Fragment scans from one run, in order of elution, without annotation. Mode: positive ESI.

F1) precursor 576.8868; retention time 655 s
++++ [above 50% of base peak]: 576.8861
++ [4-15%]: 133.0861	144.0755	177.1117
+ [below 4%]: 166.0895	188.1034	289.1587	333.1850	377.2114	421.2406	428.3054	463.2543	525.2864	569.3120

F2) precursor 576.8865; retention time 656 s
++++ [above 50% of base peak]: 576.8837
++ [4-15%]: 133.0848	144.0768	166.0903	177.1123	188.1023	377.2141
+ [below 4%]: 221.1398	375.2003	421.2390	485.3492	525.2812	569.3051	570.3181

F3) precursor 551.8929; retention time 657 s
++++ [above 50% of base peak]: 133.0861	144.0781	177.1116
+++ [15-50%]: 102.0690	166.0918	221.1396	333.1868	377.2131	413.2916	421.2388	525.2826
++ [4-15%]: 210.1101	289.1668	463.2543

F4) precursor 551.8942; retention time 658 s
++++ [above 50% of base peak]: 133.0859	177.1120
+++ [15-50%]: 124.0819	144.0756	166.0893	188.1028	221.1365	333.1877	377.2126	421.2396	525.2874
++ [4-15%]: 102.0666	155.0978	289.1608

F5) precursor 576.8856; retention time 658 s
++++ [above 50% of base peak]: 576.8862
++ [4-15%]: 144.0743	166.0885	570.3040

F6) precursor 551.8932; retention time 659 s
++++ [above 50% of base peak]: 133.0860	144.0765	177.1135	377.2165
+++ [15-50%]: 166.0918	178.1154	188.1043	232.1342	333.1890	334.1853	421.2429	443.2960	481.2627	525.2880

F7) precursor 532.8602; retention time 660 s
++++ [above 50% of base peak]: 532.8580
++ [4-15%]: 133.0878	144.0769	177.1123	377.2167	525.2897
+ [below 4%]: 166.0884	188.1022	221.1418	261.1252	333.1886	421.2485	481.2571	526.2856

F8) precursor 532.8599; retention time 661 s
++++ [above 50% of base peak]: 532.8584
++ [4-15%]: 133.0851	144.0764	166.0880	177.1113	333.1878	377.2149	525.2870	530.4050
+ [below 4%]: 134.0897	471.3261	526.2936	529.3668

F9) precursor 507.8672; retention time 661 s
++++ [above 50% of base peak]: 133.0872	144.0772	166.0882	177.1127	481.2609
+++ [15-50%]: 221.1337	289.1610	333.1880	375.2019	377.2139	421.2386	465.2648	471.3393	499.3507

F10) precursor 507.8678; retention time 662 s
++++ [above 50% of base peak]: 133.0868	144.0767	177.1119	377.2159	481.2631
+++ [15-50%]: 117.0914	166.0893	221.1379	333.1909	375.1969	419.2285	421.2387	463.2462	482.2622

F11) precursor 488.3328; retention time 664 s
++++ [above 50% of base peak]: 488.3313
++ [4-15%]: 133.0855	177.1133	333.1829	377.2182	481.2593
+ [below 4%]: 482.2727	485.3435

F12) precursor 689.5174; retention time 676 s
++++ [above 50% of base peak]: 689.5170
+ [below 4%]: 687.5121

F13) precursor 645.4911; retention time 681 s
++++ [above 50% of base peak]: 645.4905
++ [4-15%]: 643.4768

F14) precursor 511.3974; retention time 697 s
++++ [above 50% of base peak]: 511.3961

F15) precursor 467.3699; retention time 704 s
++++ [above 50% of base peak]: 467.3701

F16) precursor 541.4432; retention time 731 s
++++ [above 50% of base peak]: 541.4435
+++ [15-50%]: 539.4278

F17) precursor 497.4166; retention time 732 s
++++ [above 50% of base peak]: 497.4174
++ [4-15%]: 236.2402	250.2506	278.2906	311.2944	312.2965

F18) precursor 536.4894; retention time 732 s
++++ [above 50% of base peak]: 199.1693
+++ [15-50%]: 171.1365
++ [4-15%]: 200.1738

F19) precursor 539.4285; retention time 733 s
++++ [above 50% of base peak]: 539.4273

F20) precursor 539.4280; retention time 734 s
++++ [above 50% of base peak]: 539.4276

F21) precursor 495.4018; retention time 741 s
++++ [above 50% of base peak]: 495.4009
++ [4-15%]: 311.2936
+ [below 4%]: 172.1406

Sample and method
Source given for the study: Homo sapiens
Mass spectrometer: maXis
Material: child mattress dust
Health: no asthma
Project: Mattress Dust
